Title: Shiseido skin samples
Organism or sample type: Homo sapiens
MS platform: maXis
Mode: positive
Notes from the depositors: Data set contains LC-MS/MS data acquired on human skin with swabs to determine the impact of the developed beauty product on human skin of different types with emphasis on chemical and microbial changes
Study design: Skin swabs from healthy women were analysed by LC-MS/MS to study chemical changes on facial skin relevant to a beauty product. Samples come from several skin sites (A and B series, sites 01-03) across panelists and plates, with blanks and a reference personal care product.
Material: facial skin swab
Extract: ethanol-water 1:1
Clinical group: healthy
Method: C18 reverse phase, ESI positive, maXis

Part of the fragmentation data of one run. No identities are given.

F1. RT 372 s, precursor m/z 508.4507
No.	Product m/z	int
1	119.0829	65
2	162.0326	72
3	191.1263	66
4	194.9989	82
5	225.0322	71
6	227.1764	577
7	228.1716	66
8	266.1747	72
9	273.2155	74
10	282.2763	132
11	283.2789	63
12	295.8612	69
13	339.9755	68
14	352.6571	82
15	355.1662	74
16	360.8521	77
17	361.6745	83
18	406.3885	69
19	419.1798	74
20	433.9423	92
21	504.7872	84
22	508.4487	1000

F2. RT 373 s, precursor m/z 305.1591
No.	Product m/z	int
1	107.0732	83
2	158.9260	108
3	217.1364	57
4	247.0987	86
5	257.1396	164
6	288.1497	58
7	305.1591	1000

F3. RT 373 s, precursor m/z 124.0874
No.	Product m/z	int
1	106.9989	405
2	124.0873	1000

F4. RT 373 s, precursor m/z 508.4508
No.	Product m/z	int
1	89.0676	254
2	117.0882	217
3	159.1017	202
4	169.1167	178
5	184.0669	197
6	227.1810	286
7	227.1936	291
8	234.9104	183
9	258.1145	217
10	265.1588	212
11	297.9443	168
12	321.3194	217
13	339.9864	178
14	347.3324	262
15	369.2998	215
16	404.2900	173
17	422.1443	353
18	470.7965	205
19	474.3365	183
20	498.4965	551
21	505.3038	321
22	508.4481	1000

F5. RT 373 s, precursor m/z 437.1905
No.	Product m/z	int
1	243.9907	53
2	265.1098	54
3	267.0899	59
4	277.0090	52
5	292.8942	64
6	337.0590	62
7	365.1397	123
8	371.7137	65
9	372.7008	81
10	383.1638	105
11	384.1618	89
12	401.1748	165
13	413.2723	76
14	415.0031	50
15	419.1757	809
16	419.4122	64
17	420.1870	142
18	424.0160	71
19	430.4547	57
20	432.0106	102
21	435.1442	118
22	437.1910	1000

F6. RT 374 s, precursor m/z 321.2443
No.	Product m/z	int
1	109.0638	679
2	123.1154	403
3	196.9092	627
4	230.9365	530
5	231.9458	851
6	248.9473	619
7	251.0528	619
8	260.9225	881
9	263.2405	545
10	270.9101	515
11	301.1339	433
12	303.2237	590
13	304.8503	567
14	315.0807	448
15	319.2238	1000

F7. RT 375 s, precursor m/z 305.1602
No.	Product m/z	int
1	115.0358	99
2	212.2421	49
3	223.0809	61
4	238.8598	96
5	272.2335	25
6	291.0833	22
7	303.1826	69
8	305.1599	1000

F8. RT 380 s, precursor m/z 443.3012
No.	Product m/z	int
1	127.1125	30
2	189.0473	26
3	209.0886	25
4	220.9722	47
5	241.1940	30
6	318.8836	34
7	347.0932	27
8	363.3075	26
9	366.1523	42
10	370.2663	24
11	388.2742	28
12	392.8448	28
13	393.1947	30
14	399.2941	23
15	400.8392	37
16	408.8091	27
17	419.1746	34
18	426.0057	33
19	428.6645	35
20	435.8697	23
21	441.2490	40
22	443.2982	1000

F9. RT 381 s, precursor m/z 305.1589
No.	Product m/z	int
1	90.9784	183
2	96.0868	101
3	159.1101	93
4	167.1580	80
5	193.2084	102
6	246.0806	119
7	251.9115	159
8	258.8710	76
9	262.9342	83
10	285.1396	155
11	285.2437	122
12	287.0844	50
13	287.1700	91
14	305.1611	1000

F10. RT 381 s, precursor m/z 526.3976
No.	Product m/z	int
1	133.0836	489
2	153.1290	315
3	161.1309	330
4	221.1366	394
5	227.1996	1000
6	234.9388	349
7	243.1685	352
8	251.0878	417
9	261.1641	583
10	287.2335	284
11	312.2245	549
12	344.6627	368
13	353.2668	368
14	358.6900	310
15	370.7138	398
16	428.8356	303
17	445.2824	712
18	450.8150	322
19	503.3275	345
20	506.8338	322
21	509.3692	292
22	524.6581	307

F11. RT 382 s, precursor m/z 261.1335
No.	Product m/z	int
1	138.1093	66
2	183.0850	63
3	194.2034	46
4	261.1311	1000

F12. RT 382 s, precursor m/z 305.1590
No.	Product m/z	int
1	103.0738	90
2	142.9995	106
3	189.0614	94
4	225.1115	83
5	230.9335	34
6	239.1083	48
7	281.9328	67
8	285.1195	63
9	289.6916	33
10	299.1503	46
11	303.1410	54
12	305.1552	1000

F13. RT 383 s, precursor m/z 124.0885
No.	Product m/z	int
1	106.0038	217
2	124.0871	1000

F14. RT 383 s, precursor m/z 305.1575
No.	Product m/z	int
1	128.0694	162
2	143.0370	95
3	269.9246	147
4	283.0299	82
5	287.2466	79
6	292.7174	142
7	303.1459	75
8	305.1592	1000

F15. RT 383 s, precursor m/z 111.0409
No.	Product m/z	int
1	84.0000	273
2	88.0210	1000
3	93.9262	520
4	109.0372	767

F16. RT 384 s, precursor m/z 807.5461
No.	Product m/z	int
1	247.1643	40
2	269.2489	82
3	281.2452	37
4	309.1911	41
5	309.2647	42
6	374.2413	50
7	413.2082	44
8	468.1429	56
9	473.6950	42
10	602.8867	41
11	614.1287	51
12	620.7029	43
13	622.2820	56
14	631.2985	37
15	661.6718	50
16	678.4229	39
17	786.4316	54
18	788.9281	69
19	790.0013	39
20	791.1992	39
21	804.4739	38
22	807.5453	1000

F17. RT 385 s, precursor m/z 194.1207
No.	Product m/z	int
1	156.9695	200
2	174.9845	238
3	176.9900	379
4	194.1167	1000

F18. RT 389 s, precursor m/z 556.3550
No.	Product m/z	int
1	89.0581	92
2	95.0887	52
3	107.0721	47
4	133.0986	47
5	177.1168	142
6	207.0518	53
7	254.1471	49
8	264.8966	63
9	272.1391	45
10	277.0994	52
11	292.8617	46
12	373.0494	53
13	431.7537	58
14	540.2916	49
15	545.8568	61
16	547.3702	49
17	553.3413	80
18	553.8462	84
19	553.8821	92
20	554.3566	73
21	554.5124	47
22	556.3489	1000

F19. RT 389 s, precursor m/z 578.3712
No.	Product m/z	int
1	123.0841	152
2	133.0853	343
3	158.0232	173
4	177.1139	346
5	221.1463	155
6	232.9821	170
7	250.1847	184
8	272.8485	173
9	294.1959	162
10	317.0622	157
11	343.1931	175
12	398.2221	161
13	421.2346	134
14	446.8338	191
15	478.0066	162
16	495.7453	154
17	514.0339	186
18	544.6332	207
19	557.1215	180
20	575.4133	262
21	576.4147	204
22	578.3629	1000

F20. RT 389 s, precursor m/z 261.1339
No.	Product m/z	int
1	180.9409	47
2	232.9796	70
3	243.0094	119
4	251.1494	21
5	261.1337	1000

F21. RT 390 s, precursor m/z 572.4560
No.	Product m/z	int
1	121.0637	57
2	136.0793	52
3	194.1362	65
4	201.0887	57
5	207.0694	54
6	215.1262	652
7	216.1296	138
8	245.1633	69
9	255.2352	56
10	259.9951	60
11	283.2639	671
12	284.2644	220
13	314.1220	53
14	363.2556	63
15	370.8701	61
16	390.8519	72
17	392.9203	62
18	419.8351	50
19	458.8278	75
20	526.4062	59
21	570.4627	52
22	572.4567	1000

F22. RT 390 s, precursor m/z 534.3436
No.	Product m/z	int
1	80.0526	79
2	89.0652	78
3	133.0856	101
4	144.0804	93
5	221.1460	93
6	293.2079	80
7	294.1207	85
8	333.1892	79
9	364.6996	102
10	380.8536	72
11	383.1972	70
12	387.2761	76
13	400.8524	88
14	417.2665	106
15	476.8482	69
16	484.8139	103
17	523.8412	85
18	524.3462	88
19	531.3862	161
20	531.8434	77
21	532.3921	98
22	534.3391	1000

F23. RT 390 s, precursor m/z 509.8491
No.	Product m/z	int
1	89.0608	391
2	114.1397	303
3	133.0863	617
4	175.0717	272
5	177.1126	1000
6	213.2243	385
7	215.0705	297
8	243.1189	235
9	289.1622	249
10	293.2384	283
11	344.9359	241
12	429.2884	249
13	429.3258	297
14	451.3506	252
15	498.4917	232
16	501.3284	314
17	502.8467	275
18	507.3473	303
19	507.3901	416
20	507.5081	578
21	508.0093	422
22	508.3241	232

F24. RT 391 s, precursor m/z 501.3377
No.	Product m/z	int
1	89.0608	736
2	131.0719	244
3	133.0883	381
4	145.0168	289
5	158.1552	247
6	169.1957	256
7	221.1368	355
8	233.0685	603
9	244.1355	314
10	264.0592	275
11	305.1763	364
12	319.1770	272
13	321.1646	322
14	324.8459	256
15	365.8571	239
16	415.2672	336
17	456.8864	264
18	485.2284	281
19	498.3022	272
20	498.7957	464
21	499.3654	442
22	501.3433	1000

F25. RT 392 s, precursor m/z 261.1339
No.	Product m/z	int
1	184.1041	115
2	222.9279	105
3	237.0106	58
4	261.1305	1000

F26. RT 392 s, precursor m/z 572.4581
No.	Product m/z	int
1	89.0611	114
2	139.0973	75
3	199.0901	98
4	215.1267	484
5	216.1334	112
6	232.8945	82
7	252.1874	76
8	276.1566	95
9	283.2084	78
10	283.2643	973
11	283.8974	99
12	284.2640	199
13	287.1552	94
14	295.2623	89
15	313.3702	112
16	325.2250	77
17	366.3909	102
18	414.1931	77
19	524.7839	86
20	539.3371	78
21	570.5851	81
22	572.4560	1000

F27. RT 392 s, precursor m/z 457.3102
No.	Product m/z	int
1	87.0421	427
2	89.0554	604
3	97.1199	421
4	99.1157	523
5	133.0876	1000
6	177.1147	741
7	188.1033	518
8	221.1482	498
9	233.0586	563
10	277.0945	736
11	283.1866	579
12	289.1579	421
13	302.2818	584
14	329.8879	589
15	362.2270	640
16	377.2085	523
17	387.0148	508
18	392.8252	472
19	410.8224	452
20	432.0098	457
21	432.2502	767
22	455.3089	609

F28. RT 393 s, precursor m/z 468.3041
No.	Product m/z	int
1	85.0261	500
2	135.0914	600
3	135.1143	447
4	229.2435	326
5	235.0802	389
6	274.9439	479
7	294.1784	521
8	341.2615	274
9	366.2076	321
10	368.8703	405
11	374.1877	200
12	374.7725	95
13	403.4442	279
14	407.6935	411
15	409.8875	363
16	410.2533	463
17	420.3415	521
18	428.3263	384
19	443.2471	463
20	446.2472	495
21	450.8507	290
22	468.3083	1000

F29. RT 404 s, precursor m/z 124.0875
No.	Product m/z	int
1	123.0933	359
2	124.0367	361
3	124.0892	1000

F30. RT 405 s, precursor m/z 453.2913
No.	Product m/z	int
1	177.1154	429
2	237.9839	322
3	243.8996	460
4	250.1465	211
5	281.1021	192
6	288.9207	299
7	290.2065	165
8	337.3059	276
9	366.8677	238
10	386.2120	169
11	389.3046	192
12	404.2289	379
13	416.1848	303
14	417.1969	192
15	433.1991	973
16	434.1949	314
17	435.2066	280
18	439.7294	157
19	450.7959	291
20	451.2030	398
21	451.3207	398
22	453.2949	1000

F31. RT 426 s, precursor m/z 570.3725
No.	Product m/z	int
1	102.0967	211
2	118.0952	215
3	133.0854	213
4	177.1127	206
5	189.0364	211
6	200.1253	243
7	263.8772	304
8	300.8475	247
9	301.2795	209
10	311.2871	389
11	312.2984	270
12	315.2877	198
13	343.1826	174
14	359.2432	187
15	428.7415	193
16	428.8490	236
17	447.1730	200
18	564.8375	181
19	566.8189	189
20	567.4443	428
21	567.9111	277
22	570.3655	1000

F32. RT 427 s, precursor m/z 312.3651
No.	Product m/z	int
1	95.0861	13
2	109.1013	17
3	141.1659	23
4	193.9516	19
5	239.2362	19
6	266.9511	13
7	275.2574	15
8	275.8846	9
9	310.3038	17
10	310.3835	9
11	312.3625	1000

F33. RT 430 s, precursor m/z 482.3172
No.	Product m/z	int
1	89.0639	150
2	125.1342	161
3	134.0807	193
4	193.1615	136
5	197.0861	218
6	277.1610	177
7	302.8943	156
8	317.0034	145
9	337.1050	157
10	340.3438	232
11	374.7274	129
12	387.2607	165
13	439.3101	127
14	443.3797	159
15	465.3568	124
16	465.8994	157
17	471.2985	147
18	474.7863	195
19	479.8385	186
20	480.2896	127
21	480.3905	157
22	482.3103	1000

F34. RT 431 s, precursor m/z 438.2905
No.	Product m/z	int
1	113.1373	43
2	133.0861	74
3	167.9459	31
4	175.1402	46
5	177.1136	42
6	184.9483	32
7	241.1799	34
8	255.0585	30
9	257.2594	48
10	265.2495	32
11	273.1776	31
12	329.1892	46
13	331.2062	38
14	332.2103	44
15	333.1824	33
16	369.8666	64
17	392.2696	40
18	416.7377	40
19	435.7746	33
20	436.2769	85
21	436.7430	42
22	438.2880	1000

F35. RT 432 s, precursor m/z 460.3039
No.	Product m/z	int
1	175.9370	217
2	197.2254	182
3	201.1618	142
4	243.0596	142
5	283.2644	336
6	295.6849	146
7	296.6956	242
8	311.3021	167
9	315.2422	196
10	331.2165	121
11	359.2975	86
12	362.9895	111
13	384.2776	140
14	425.3051	207
15	457.3123	209
16	457.3460	825
17	458.1452	111
18	458.2895	119
19	458.3199	223
20	458.3546	1000
21	458.4330	150
22	460.3025	484

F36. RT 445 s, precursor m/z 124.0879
No.	Product m/z	int
1	107.0599	122
2	124.0884	1000

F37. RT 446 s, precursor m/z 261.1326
No.	Product m/z	int
1	196.8629	66
2	238.9129	93
3	255.9031	68
4	256.8973	52
5	261.1325	1000

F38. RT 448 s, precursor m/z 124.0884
No.	Product m/z	int
1	123.0876	67
2	124.0418	198
3	124.0888	1000
4	124.1111	94

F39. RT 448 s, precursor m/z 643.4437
No.	Product m/z	int
1	133.0900	51
2	137.1294	24
3	177.1072	26
4	189.1118	25
5	227.2344	26
6	285.2687	29
7	301.2684	34
8	309.2849	26
9	337.1007	25
10	348.1593	31
11	390.2874	23
12	472.2811	28
13	494.7632	41
14	532.3203	27
15	587.8461	30
16	588.4540	31
17	607.2620	28
18	639.9361	27
19	640.6585	22
20	641.4627	28
21	641.7162	31
22	643.4391	1000

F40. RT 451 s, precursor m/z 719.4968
No.	Product m/z	int
1	97.1018	11
2	133.0863	22
3	144.0764	11
4	184.0690	9
5	251.1735	10
6	311.2873	22
7	321.1292	16
8	349.1840	11
9	406.2314	12
10	461.3685	10
11	463.2487	9
12	600.6588	12
13	627.4820	9
14	634.9788	13
15	657.2986	9
16	689.4265	10
17	707.4016	14
18	715.5391	10
19	716.4468	23
20	716.9959	16
21	717.4606	15
22	719.4894	1000

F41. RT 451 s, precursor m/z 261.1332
No.	Product m/z	int
1	210.8880	70
2	215.0592	62
3	254.8995	11
4	261.1329	1000

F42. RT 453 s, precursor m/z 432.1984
No.	Product m/z	int
1	107.0862	280
2	147.0642	142
3	200.0703	185
4	210.0923	247
5	226.9476	56
6	235.0935	247
7	252.0656	175
8	256.1461	99
9	276.8962	169
10	303.0690	266
11	304.0508	129
12	313.2726	242
13	339.2162	263
14	339.2982	172
15	367.7544	153
16	386.3795	180
17	386.8910	137
18	402.1496	140
19	402.6959	226
20	405.1509	145
21	412.7492	177
22	432.1953	1000

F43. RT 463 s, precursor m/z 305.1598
No.	Product m/z	int
1	95.0883	67
2	101.0892	52
3	162.9084	80
4	192.9425	98
5	216.8698	77
6	244.8770	115
7	285.9277	102
8	286.8115	52
9	292.9006	120
10	305.1565	1000

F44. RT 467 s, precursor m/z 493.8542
No.	Product m/z	int
1	89.0622	659
2	97.0680	780
3	97.1026	682
4	107.0705	932
5	134.0971	1000
6	135.1192	818
7	141.1671	591
8	166.0885	917
9	177.1093	500
10	276.1479	727
11	283.1642	803
12	283.2738	500
13	311.2936	727
14	312.2975	735
15	313.3029	538
16	365.1477	591
17	373.7051	826
18	438.3539	508
19	470.2658	508
20	474.3069	561
21	482.2973	583
22	485.3280	599

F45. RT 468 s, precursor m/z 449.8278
No.	Product m/z	int
1	111.1224	767
2	133.0899	533
3	155.1822	640
4	177.1128	1000
5	185.0043	787
6	187.1474	440
7	225.2614	460
8	227.0584	407
9	240.1149	854
10	245.0705	467
11	311.3022	900
12	312.3044	527
13	313.3136	520
14	330.1892	613
15	378.2247	487
16	382.3193	680
17	393.2191	440
18	407.7779	533
19	436.2414	600
20	437.2407	433
21	441.3204	807
22	442.6748	433

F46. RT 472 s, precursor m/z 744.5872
No.	Product m/z	int
1	131.0690	55
2	133.0834	102
3	177.1115	53
4	178.1144	30
5	189.9819	37
6	205.1454	37
7	208.1301	45
8	225.2475	29
9	265.1638	52
10	311.2930	34
11	330.2458	32
12	332.1764	42
13	413.2718	28
14	415.3076	33
15	569.2784	30
16	611.2642	30
17	659.8177	35
18	699.3845	30
19	727.5629	146
20	728.5408	57
21	728.6448	30
22	744.5800	1000

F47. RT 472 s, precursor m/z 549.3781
No.	Product m/z	int
1	193.8828	85
2	231.9342	105
3	279.0809	103
4	345.1709	91
5	472.7289	88
6	487.6660	118
7	512.3813	84
8	519.0275	111
9	531.0447	96
10	531.3677	197
11	535.4145	97
12	535.4508	105
13	536.9970	130
14	537.5037	126
15	538.0090	184
16	545.8834	136
17	546.3790	151
18	546.4875	157
19	547.0710	141
20	547.3558	99
21	547.5081	120
22	549.3768	1000

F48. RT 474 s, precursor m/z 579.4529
No.	Product m/z	int
1	97.1018	62
2	133.0880	120
3	145.0866	55
4	161.1152	65
5	199.1348	89
6	207.1259	62
7	267.2642	59
8	297.2770	74
9	311.2964	1000
10	312.3162	65
11	335.9376	83
12	370.8465	44
13	375.2557	43
14	429.3616	60
15	473.3822	75
16	507.3072	60
17	513.3837	74
18	531.2142	43
19	543.3419	78
20	557.3685	58
21	563.4137	50
22	577.4348	132

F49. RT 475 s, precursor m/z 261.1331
No.	Product m/z	int
1	124.0856	92
2	238.9255	102
3	261.1334	1000

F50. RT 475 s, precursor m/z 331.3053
No.	Product m/z	int
1	100.0611	121
2	127.9457	48
3	129.0725	194
4	162.9123	196
5	167.0632	247
6	177.8346	148
7	284.7805	261
8	311.2972	247
9	312.2864	145
10	313.2760	172
11	315.3130	56
12	329.2265	129
13	331.3009	1000

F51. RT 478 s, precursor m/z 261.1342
No.	Product m/z	int
1	191.8841	79
2	220.9042	80
3	237.8963	105
4	261.1324	1000

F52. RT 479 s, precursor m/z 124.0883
No.	Product m/z	int
1	123.0936	125
2	123.9619	50
3	124.0373	50
4	124.0602	50
5	124.0884	1000

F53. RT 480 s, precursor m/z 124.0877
No.	Product m/z	int
1	123.0669	136
2	123.0943	80
3	124.0360	189
4	124.0879	1000

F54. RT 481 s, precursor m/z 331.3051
No.	Product m/z	int
1	95.0155	326
2	114.0858	304
3	197.0979	330
4	284.8179	144
5	305.2255	63
6	308.9049	241
7	313.2915	1000
8	317.3066	70

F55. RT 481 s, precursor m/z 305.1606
No.	Product m/z	int
1	138.9833	50
2	246.8858	65
3	279.9145	57
4	281.9126	105
5	305.1585	1000

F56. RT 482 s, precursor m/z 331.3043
No.	Product m/z	int
1	131.0876	268
2	148.0850	153
3	149.0612	271
4	163.9060	120
5	169.9188	219
6	180.9146	194
7	266.0793	161
8	284.8042	66
9	313.2036	107
10	313.2763	240
11	313.7989	71
12	329.1928	150
13	331.3040	1000

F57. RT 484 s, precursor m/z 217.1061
No.	Product m/z	int
1	80.9489	219
2	176.9418	143
3	217.1082	1000

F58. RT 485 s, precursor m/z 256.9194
No.	Product m/z	int
1	83.0853	432
2	90.9746	413
3	95.0821	671
4	133.0890	806
5	133.9742	393
6	192.8691	819
7	215.8904	813
8	216.8877	310
9	217.8936	465
10	233.8985	303
11	233.9341	509
12	235.8967	432
13	239.1205	381
14	251.9099	1000
15	255.2532	200

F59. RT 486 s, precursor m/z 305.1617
No.	Product m/z	int
1	162.9031	35
2	168.9875	70
3	216.8848	98
4	267.2533	40
5	305.1588	1000

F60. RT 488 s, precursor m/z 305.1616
No.	Product m/z	int
1	134.0887	59
2	162.9071	93
3	174.8640	80
4	176.8536	28
5	246.9011	38
6	269.8625	17
7	280.9054	111
8	305.1571	1000

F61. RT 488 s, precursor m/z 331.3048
No.	Product m/z	int
1	95.0134	84
2	113.0230	146
3	119.0684	167
4	131.0889	181
5	145.1059	163
6	162.9070	235
7	163.9091	241
8	193.0623	154
9	199.1485	185
10	276.9525	60
11	302.8228	123
12	313.2791	154
13	314.2927	123
14	331.3043	1000

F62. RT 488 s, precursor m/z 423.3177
No.	Product m/z	int
1	115.1113	81
2	241.1954	63
3	282.2733	117
4	284.8179	133
5	325.2916	76
6	325.9388	23
7	395.2287	93
8	396.9947	128
9	421.3528	94
10	423.3226	1000

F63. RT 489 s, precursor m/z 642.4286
No.	Product m/z	int
1	89.0649	93
2	117.0916	139
3	173.0095	101
4	177.1126	329
5	221.1628	106
6	224.1915	123
7	247.0361	129
8	253.2866	83
9	310.2844	97
10	311.2962	133
11	315.1932	152
12	336.2539	92
13	341.3459	135
14	377.2185	177
15	499.3801	85
16	553.4025	88
17	584.8140	93
18	625.5788	119
19	627.4747	100
20	639.9498	183
21	640.4500	196
22	642.4218	1000
